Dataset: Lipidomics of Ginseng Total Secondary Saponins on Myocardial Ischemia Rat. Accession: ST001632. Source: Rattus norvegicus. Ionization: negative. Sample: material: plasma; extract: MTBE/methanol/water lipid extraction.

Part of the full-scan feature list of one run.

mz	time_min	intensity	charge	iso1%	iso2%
830.499	11.76	1.9e4	-	-	-
618.478	11.76	1.2e4	1	34	-
616.462	11.76	1.1e4	1	24	-
769.503	11.76	9.8e3	-	-	-
724.507	11.76	9.1e3	-	-	-
530.354	11.76	9.0e3	-	-	-
607.422	11.78	6.8e5	1	38	6
740.493	11.78	2.3e5	1	35	8
857.519	11.78	2.1e5	1	48	12
826.559	11.78	2.0e5	1	38	-
853.577	11.78	1.3e5	1	44	10
881.520	11.78	8.1e4	-	-	-
939.644	11.78	3.9e4	1	46	25
675.410	11.78	3.9e4	1	38	-
725.434	11.78	1.8e4	1	46	-
819.567	11.78	1.7e4	-	-	-
966.664	11.78	1.7e4	1	52	-
627.410	11.78	1.6e4	1	29	80
752.454	11.78	1.4e4	1	51	-
665.381	11.78	1.3e4	-	-	-
633.438	11.78	9.7e3	-	-	-
723.419	11.78	9.1e3	1	55	-
743.398	11.78	8.3e3	1	30	-
745.550	11.79	3.2e5	1	41	8
735.522	11.79	8.6e4	1	38	28
714.509	11.79	6.3e4	1	41	8
764.524	11.79	3.7e4	1	45	-
843.504	11.79	2.5e4	1	39	-
685.530	11.79	1.2e4	1	39	-
670.418	11.79	1.1e4	-	-	-
813.538	11.81	2.0e4	1	57	-
825.549	11.81	1.6e4	-	-	-
762.541	11.81	1.6e4	1	34	-
828.555	11.83	5.3e4	1	44	-
828.571	11.83	1.2e4	-	-	-
740.526	11.83	8.1e3	1	68	-
713.474	11.85	2.1e5	1	38	29
600.391	11.85	1.4e4	-	-	-
898.562	11.87	6.5e4	1	52	13
882.523	11.87	3.8e4	1	28	7
